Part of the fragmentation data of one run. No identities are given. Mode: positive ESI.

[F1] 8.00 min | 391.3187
minor, ≤ 20 %	80.9436,106.0693,112.0352,149.0573,150.0609,153.1268,176.0808,194.1612
major, > 20 %	123.0407,163.0705

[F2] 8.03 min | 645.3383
minor, ≤ 20 %	149.0554,332.2249,338.1059
major, > 20 %	331.2225,335.2537,337.1021

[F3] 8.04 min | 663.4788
minor, ≤ 20 %	103.0315,295.2323,337.2388,338.1060,348.2159,349.2335,365.1314,661.4760
major, > 20 %	337.0997,663.4775

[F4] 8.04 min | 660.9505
major, > 20 %	87.0377,117.0868,157.1181,277.2111,291.2126,327.2506,335.2534,337.1012,338.1016,348.2827

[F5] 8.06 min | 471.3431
minor, ≤ 20 %	151.0722,163.1032,179.0696,199.0786,272.1349,276.1669,294.2178,299.2497,321.2706
major, > 20 %	471.3441

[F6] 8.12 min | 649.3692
minor, ≤ 20 %	335.2541,336.2556,338.1049,365.1333
major, > 20 %	337.1020

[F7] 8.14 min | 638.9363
minor, ≤ 20 %	149.0547,215.1450,309.2398,311.2466,331.2838,365.1261,389.2477
major, > 20 %	331.2218,332.2293,337.0987

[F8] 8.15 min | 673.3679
minor, ≤ 20 %	149.0586,163.0709,243.0986,279.2212,331.2202,332.2263,335.2555,337.1014
major, > 20 %	365.1335,366.1377

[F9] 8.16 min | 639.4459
minor, ≤ 20 %	115.0737,309.2378,332.2329,335.2631,365.1328,389.2212,505.3242,563.3494
major, > 20 %	331.2223,337.1023

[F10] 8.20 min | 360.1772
minor, ≤ 20 %	77.0297,106.0322,106.0574,109.0587,164.0740,313.2104,334.0985,358.2488
major, > 20 %	105.0284,163.0717

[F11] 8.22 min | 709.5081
minor, ≤ 20 %	157.1164,184.0702,233.1715,234.1737,279.2278,297.2409,337.1059,357.2721,366.1392
major, > 20 %	365.1335

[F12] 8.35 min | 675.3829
minor, ≤ 20 %	338.1056,366.1358
major, > 20 %	337.1008,365.1339

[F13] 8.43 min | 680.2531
minor, ≤ 20 %	338.1040,367.1401
major, > 20 %	337.1025,365.1342,366.1361

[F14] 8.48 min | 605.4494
minor, ≤ 20 %	164.9210,305.2029,321.2296,322.2303,339.2291,340.2447,603.3931
major, > 20 %	325.2099,326.2139

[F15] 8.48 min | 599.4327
minor, ≤ 20 %	303.2129,322.2230,338.2094,340.2306,357.2443
major, > 20 %	319.1908,321.2277,337.2023,339.2366,355.2153

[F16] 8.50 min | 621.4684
minor, ≤ 20 %	307.2235,337.1063,338.1039,338.2356,339.2386,365.1306
major, > 20 %	337.2333,621.4689

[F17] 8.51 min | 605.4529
minor, ≤ 20 %	171.1186,277.2262,291.1365,322.2184,326.2266,337.1009,340.2465,473.9742,603.4132
major, > 20 %	325.2097

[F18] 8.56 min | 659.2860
minor, ≤ 20 %	175.1296,337.0993,363.2188,389.2381,582.2380,583.2389,639.3029,656.4313,657.4649
major, > 20 %	659.2885

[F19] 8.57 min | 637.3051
minor, ≤ 20 %	121.0964,337.0138,337.1026,583.2451
major, > 20 %	147.1141,393.0859,525.1775,581.2407,582.2439,637.3039

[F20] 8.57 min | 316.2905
minor, ≤ 20 %	91.0461,93.0643,105.0557,107.0370,121.0986,123.1078,125.1273,195.1703
major, > 20 %	105.0291,149.0557

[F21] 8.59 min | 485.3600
minor, ≤ 20 %	110.0680,137.0914,171.0393,217.0702,237.1526,337.0987,338.1090,482.3703,483.3388
major, > 20 %	485.3611

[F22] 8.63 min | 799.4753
minor, ≤ 20 %	175.1287,176.1397,338.0988,365.1280,483.3758,485.4612,487.3608
major, > 20 %	337.1066,485.3586,486.3620

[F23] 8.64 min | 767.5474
minor, ≤ 20 %	99.0748,191.1262,263.1408,365.1343,766.0208
major, > 20 %	175.1294,337.1008,338.1111,450.2690,451.2795

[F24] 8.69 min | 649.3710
minor, ≤ 20 %	336.2585,338.1059
major, > 20 %	335.2538,337.1018

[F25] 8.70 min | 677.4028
minor, ≤ 20 %	336.2575,338.1062,364.2494
major, > 20 %	335.2534,337.1023,363.2490,365.1338,366.1371

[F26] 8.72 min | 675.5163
minor, ≤ 20 %	336.2577,338.1077,364.2509,366.1340
major, > 20 %	335.2535,337.1027,363.2481,365.1344

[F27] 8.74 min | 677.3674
minor, ≤ 20 %	335.2528,336.2534,338.1067,363.2493,366.1385
major, > 20 %	337.1019,365.1339

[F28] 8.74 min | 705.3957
minor, ≤ 20 %	184.0700,363.2471,367.1448
major, > 20 %	365.1335,366.1392

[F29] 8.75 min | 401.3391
minor, ≤ 20 %	138.0597,149.0907,151.0712,162.0549,163.0731,191.1044,203.0632,399.3075
major, > 20 %	137.0558,177.0875

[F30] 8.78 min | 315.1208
minor, ≤ 20 %	106.0359,113.0559,141.1267,169.0930,272.1390,273.1333
major, > 20 %	105.0282,149.0551,150.0628

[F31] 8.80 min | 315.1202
minor, ≤ 20 %	93.0681,105.0581,106.0319,150.0611,150.9132,182.0935,230.1141
major, > 20 %	105.0291,149.0562

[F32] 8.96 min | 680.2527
minor, ≤ 20 %	338.1078
major, > 20 %	337.1023,365.1340,366.1368

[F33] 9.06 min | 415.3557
minor, ≤ 20 %	152.0769,177.0864,205.1185
major, > 20 %	151.0722,191.1033

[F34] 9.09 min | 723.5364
major, > 20 %	117.0848,157.1183,175.1286,177.1062,233.1723,234.1758,291.2178,365.1293,407.2980,503.3181

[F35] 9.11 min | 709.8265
minor, ≤ 20 %	117.0885,175.1305,186.1216,215.1606,283.1423,367.1347,391.2787,399.2594
major, > 20 %	365.1342,366.1389

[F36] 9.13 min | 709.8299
minor, ≤ 20 %	157.1182,233.1718,337.0983,367.1388,565.3539,651.4249
major, > 20 %	117.0870,175.1270,365.1342,366.1385

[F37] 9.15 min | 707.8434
minor, ≤ 20 %	115.0688,117.0863,157.1206,175.1292,177.1119,184.0701,192.1290,233.1700
major, > 20 %	365.1334,366.1371

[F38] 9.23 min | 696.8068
minor, ≤ 20 %	177.1089,187.1117,226.9530,233.1728,320.2205,338.1039,365.1337,491.2974
major, > 20 %	175.1281,337.1017

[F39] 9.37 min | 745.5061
minor, ≤ 20 %	173.1158,233.1699,349.2616,621.4219
major, > 20 %	115.0700,117.0877,175.1294,337.0999,447.2875,505.3403

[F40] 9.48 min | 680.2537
minor, ≤ 20 %	338.1079,339.1136,366.1393,367.1393
major, > 20 %	337.1035,365.1340

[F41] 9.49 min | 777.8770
minor, ≤ 20 %	99.0767,176.1311,291.2091
major, > 20 %	117.0847,157.1171,175.1305,233.1737,337.1025,338.1075,463.3144

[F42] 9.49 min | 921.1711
major, > 20 %	115.0740,117.0862,147.0985,157.1186,175.1323,233.1692,291.2093,337.0996,349.2471,921.1766

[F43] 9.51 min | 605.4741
minor, ≤ 20 %	147.1142,205.0822,235.2042,308.2275,309.1147,321.2360,447.2929,603.4125
major, > 20 %	307.2213,605.4727

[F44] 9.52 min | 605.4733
minor, ≤ 20 %	115.0727,175.1280,308.2207,321.2390,322.2412,365.1414,491.3287,579.3632
major, > 20 %	307.2214,605.4733

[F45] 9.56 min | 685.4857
major, > 20 %	115.0719,117.0875,157.1174,175.1290,233.1723,291.2129,338.1045,371.2272,389.2385,625.3796

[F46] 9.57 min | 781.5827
major, > 20 %	117.0876,175.1296,186.1197,233.1717,291.2135,389.2476,407.2986,447.2916,465.3393,563.3691

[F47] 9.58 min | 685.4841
major, > 20 %	99.0761,117.0873,157.1171,175.1282,177.1107,215.1609,233.1709,389.2489,563.3689,679.4607

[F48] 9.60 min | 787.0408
major, > 20 %	117.0888,175.1273,233.1713,291.2149,447.2924,563.3757,621.4110,784.5599,785.0551,787.0410

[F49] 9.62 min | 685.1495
major, > 20 %	117.0867,175.1290,177.1069,215.1601,233.1705,337.1043,371.2262,389.2547,447.2902,451.2474

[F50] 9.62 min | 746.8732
major, > 20 %	115.0728,117.0871,133.0813,157.1187,175.1301,233.1720,291.2167,365.1385,371.2261,439.2778

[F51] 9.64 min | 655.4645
minor, ≤ 20 %	99.0749,115.0733,157.1206,233.1709,339.1064,563.3678
major, > 20 %	117.0863,175.1305,337.1031,338.1058

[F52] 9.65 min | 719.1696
minor, ≤ 20 %	432.2668,532.3805
major, > 20 %	117.0873,157.1218,175.1305,233.1720,234.1785,292.2305,337.1008,599.4240

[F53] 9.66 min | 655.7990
minor, ≤ 20 %	115.0721,133.0831,291.2140,447.2946
major, > 20 %	117.0866,175.1284,233.1722,337.1019,338.1071,339.1046

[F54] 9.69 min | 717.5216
minor, ≤ 20 %	99.0743,115.0683,157.1194,177.1086,239.1484,600.4273,690.5010
major, > 20 %	117.0858,175.1298,233.1713

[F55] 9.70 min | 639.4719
minor, ≤ 20 %	180.1058,291.2143,413.2685
major, > 20 %	117.0874,133.0813,157.1206,175.1301,233.1704,355.2299,447.2921

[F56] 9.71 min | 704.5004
minor, ≤ 20 %	115.0720,117.0873,157.1207,175.1316,233.1703,291.2207,337.1048,366.1382,381.2488
major, > 20 %	365.1350

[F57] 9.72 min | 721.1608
minor, ≤ 20 %	177.1070,244.1596,349.2530
major, > 20 %	115.0714,117.0880,133.0843,157.1208,175.1298,233.1719,291.2198

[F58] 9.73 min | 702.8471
major, > 20 %	115.0721,117.0863,157.1165,159.1355,166.1242,175.1307,233.1702,291.2152,365.1339,593.3846

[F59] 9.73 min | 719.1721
minor, ≤ 20 %	87.0378,99.0758,101.0904,291.2126
major, > 20 %	115.0718,117.0876,133.0814,157.1192,175.1295,233.1728

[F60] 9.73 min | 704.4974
minor, ≤ 20 %	99.0752,115.0709,117.0881,157.1178,173.1145,175.1306,291.2145,366.1360
major, > 20 %	233.1720,365.1342

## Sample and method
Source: Mus musculus
Instrument: maXis
Preparation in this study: Feces extracted overnight in 70:30 methanol-water, homogenized; C18 HPLC or UPLC with water-acetonitrile 0.1% formic acid gradient; Bruker maXis qTOF, positive-ion data-dependent MS/MS.
This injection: strain: C57BL/6NHsd; material: feces
Data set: Letrozole Treated Mice Fecal Metabolome
